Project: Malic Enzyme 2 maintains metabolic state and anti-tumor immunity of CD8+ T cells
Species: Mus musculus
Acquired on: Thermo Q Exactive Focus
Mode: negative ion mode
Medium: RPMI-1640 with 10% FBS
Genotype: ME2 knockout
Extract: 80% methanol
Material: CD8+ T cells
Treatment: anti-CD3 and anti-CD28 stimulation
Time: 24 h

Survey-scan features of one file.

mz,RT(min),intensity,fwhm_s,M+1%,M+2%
604.867,14.32,7.1e5,8,-,-
432.816,14.32,6.2e5,14,-,-
574.819,14.32,6.2e5,10,-,-
530.793,14.32,6.0e5,9,-,-
476.842,14.32,5.9e5,12,-,-
646.877,14.32,5.5e5,9,-,-
572.861,14.32,5.3e5,13,-,-
296.919,14.32,5.1e5,13,-,-
784.790,14.32,4.8e5,8,-,-
510.935,14.32,4.7e5,15,-,-
212.958,14.32,4.6e5,17,-,-
490.916,14.32,4.6e5,13,-,-
388.913,14.32,4.6e5,13,-,-
672.797,14.32,4.0e5,8,-,-
216.995,14.32,4.0e5,24,-,-
128.960,14.32,3.8e5,16,-,-
742.779,14.32,3.8e5,8,-,-
628.771,14.32,3.7e5,10,-,-
157.018,14.32,3.5e5,8,-,-
606.865,14.32,3.5e5,8,-,-
670.839,14.32,3.3e5,10,-,-
532.926,14.32,2.8e5,12,-,-
380.863,14.32,2.7e5,12,-,-
299.003,14.32,2.7e5,13,-,-
648.875,14.32,2.6e5,8,-,-
340.928,14.32,2.5e5,10,-,-
628.828,14.32,2.4e5,13,-,-
882.767,14.32,2.4e5,5,-,-
478.840,14.32,2.4e5,10,-,-
434.832,14.32,2.3e5,8,-,-
630.769,14.32,2.3e5,10,-,-
396.894,14.32,2.3e5,10,-,-
452.902,14.32,2.3e5,10,-,-
688.791,14.32,2.2e5,10,-,-
144.955,14.32,2.2e5,19,-,-
238.860,14.32,2.2e5,21,-,-
426.869,14.32,2.1e5,16,-,-
744.854,14.32,2.0e5,4,-,-
574.859,14.32,2.0e5,13,-,-
744.777,14.32,2.0e5,8,-,-
532.791,14.32,1.9e5,10,-,-
354.925,14.32,1.9e5,12,-,-
438.905,14.32,1.9e5,10,-,-
132.947,14.32,1.9e5,19,-,-
156.965,14.32,1.8e5,15,-,-
566.902,14.32,1.7e5,12,-,-
322.956,14.32,1.7e5,15,-,-
648.857,14.32,1.6e5,9,-,-
824.725,14.32,1.5e5,6,-,-
590.815,14.32,1.5e5,10,-,-
116.979,14.32,1.5e5,20,-,-
726.805,14.32,1.4e5,9,-,-
536.883,14.32,1.3e5,9,-,-
156.987,14.34,9.4e5,13,-,-
192.958,14.34,9.0e5,24,-,-
238.892,14.34,8.3e5,17,-,-
644.802,14.34,7.7e5,9,-,-
434.949,14.34,6.1e5,13,-,-
276.848,14.34,4.2e5,15,-,-
646.800,14.34,3.5e5,10,-,-
394.860,14.34,2.8e5,16,-,-
492.838,14.34,2.6e5,10,-,-
336.837,14.34,2.3e5,17,-,-
434.814,14.34,2.3e5,16,-,-
170.970,14.34,2.2e5,25,-,-
120.017,14.34,2.1e5,16,-,-
532.809,14.34,2.1e5,12,-,-
290.935,14.34,2.1e5,12,-,-
630.786,14.34,2.0e5,9,-,-
586.760,14.34,2.0e5,8,-,-
674.795,14.34,2.0e5,12,-,-
786.768,14.34,1.8e5,6,-,-
768.815,14.34,1.8e5,9,-,-
476.882,14.34,1.8e5,16,-,-
282.886,14.34,1.8e5,13,-,-
300.965,14.34,1.7e5,15,-,-
396.877,14.34,1.7e5,12,-,-
550.880,14.34,1.7e5,13,-,-
592.832,14.34,1.5e5,10,-,-
313.045,14.34,1.5e5,8,-,-
134.047,14.34,1.5e5,30,-,-
690.809,14.34,1.5e5,8,-,-
412.908,14.34,1.4e5,6,-,-
678.917,14.34,1.4e5,5,-,-
203.991,14.34,1.4e5,28,-,-
160.969,14.34,1.4e5,18,-,-
710.774,14.34,1.3e5,9,-,-
392.018,14.36,1.5e6,6,-,-
252.893,14.36,1.0e6,20,-,-
429.974,14.36,8.4e5,6,-,-
640.961,14.36,6.8e5,5,21,-
355.138,14.36,5.4e5,5,-,-
700.982,14.36,3.9e5,5,-,-
738.938,14.36,3.6e5,5,-,-
254.891,14.36,3.2e5,10,-,-
432.874,14.36,2.9e5,16,-,-
322.899,14.36,2.8e5,10,-,-
530.851,14.36,2.8e5,13,-,-
726.748,14.36,2.7e5,12,-,-
156.986,14.36,2.6e5,6,-,-
336.854,14.36,2.2e5,14,-,-
492.914,14.36,1.8e5,13,-,-
398.942,14.36,1.5e5,13,-,-
394.936,14.36,1.3e5,15,-,-
460.869,14.36,1.3e5,6,-,-
121.030,14.39,1.2e6,42,-,-
278.930,14.39,9.3e5,22,-,-
675.988,14.39,7.0e5,5,-,-
334.896,14.39,3.3e5,23,-,-
225.062,14.39,3.0e5,11,-,-
323.029,14.39,2.3e5,10,-,-
488.783,14.39,1.8e5,18,-,-
362.891,14.39,1.8e5,21,-,-
431.971,14.39,1.7e5,5,-,-
514.819,14.39,1.6e5,18,-,-
467.930,14.39,1.4e5,5,-,-
516.778,14.39,1.3e5,13,-,-
106.041,14.41,1.4e6,5,-,-
760.080,14.41,1.2e6,5,28,-
700.059,14.41,4.6e5,5,-,-
318.865,14.41,3.0e5,9,-,-
196.995,14.41,2.9e5,24,-,-
798.037,14.41,2.7e5,5,-,-
73.567,14.41,2.3e5,6,-,-
292.828,14.41,2.2e5,8,-,-
277.034,14.41,2.0e5,9,-,-
256.939,14.41,1.8e5,20,-,-
660.014,14.41,1.7e5,6,-,-
236.024,14.41,1.6e5,6,-,-
304.061,14.41,1.5e5,8,-,-
562.037,14.41,1.5e5,8,-,-
120.021,14.41,1.3e5,10,-,-
610.114,14.41,1.3e5,6,-,-
413.979,14.43,1.0e6,5,-,-
236.862,14.43,1.0e6,20,-,-
629.136,14.43,8.8e5,6,-,-
83.025,14.43,7.6e5,10,-,-
371.539,14.43,7.2e5,5,-,-
300.050,14.43,5.0e5,8,-,-
160.950,14.43,4.8e5,10,-,-
347.041,14.43,3.9e5,8,-,-
230.914,14.43,2.7e5,21,-,-
116.960,14.43,2.4e5,11,-,-
390.806,14.43,2.3e5,16,-,-
290.968,14.43,2.2e5,6,-,-
451.935,14.43,2.0e5,8,-,-
314.990,14.43,1.9e5,6,-,-
264.857,14.43,1.8e5,8,-,-
401.131,14.43,1.8e5,8,-,-
273.039,14.43,1.7e5,8,-,-
229.047,14.43,1.7e5,5,-,-
374.774,14.43,1.6e5,6,-,-
248.925,14.43,1.4e5,6,-,-
384.997,14.43,1.4e5,5,-,-
224.921,14.43,1.3e5,11,-,-
247.058,14.43,1.3e5,5,-,-
115.004,14.45,1.5e6,9,-,-
333.060,14.45,1.3e6,5,-,-
375.039,14.45,8.6e5,6,-,-
161.046,14.45,5.9e5,9,-,-
220.888,14.45,4.6e5,6,-,-
236.919,14.45,4.4e5,9,-,-
71.014,14.45,3.9e5,9,-,-
72.993,14.45,3.1e5,8,-,-
398.005,14.45,3.1e5,5,-,-
416.842,14.45,2.5e5,11,-,-
117.020,14.45,2.0e5,8,-,-
274.105,14.45,1.8e5,5,-,-
95.980,14.45,1.4e5,31,-,-
236.993,14.45,1.4e5,9,-,-
341.110,14.45,1.3e5,6,-,-
172.958,14.47,4.7e5,16,-,-
360.049,14.47,4.5e5,6,-,-
272.089,14.47,4.4e5,6,-,-
307.115,14.47,2.6e5,8,-,-
649.102,14.47,2.3e5,6,-,-
196.984,14.47,1.3e5,24,-,-
259.023,14.49,1.4e6,10,-,-
467.036,14.49,1.2e6,7,-,-
322.045,14.49,8.2e5,7,-,-
262.956,14.49,6.8e5,5,-,-
359.065,14.49,5.1e5,5,-,-
201.021,14.49,2.6e5,7,-,-
256.996,14.49,2.3e5,6,-,-
288.084,14.49,1.8e5,5,-,-
88.988,14.51,1.6e6,10,-,-
422.089,14.51,1.2e6,5,-,-
236.949,14.51,7.4e5,10,-,-
396.910,14.51,5.8e5,8,-,-
191.020,14.53,1.7e6,5,-,-
450.839,14.53,1.5e6,6,-,-
330.880,14.53,1.5e6,5,-,-
276.941,14.53,1.4e6,12,-,-
214.892,14.53,1.1e6,6,-,-
334.851,14.53,9.8e5,6,-,-
356.833,14.53,9.2e5,6,-,-
236.874,14.53,8.9e5,5,-,-
276.950,14.53,7.9e5,6,-,-
570.799,14.53,6.1e5,5,-,-
560.749,14.53,5.1e5,6,-,-
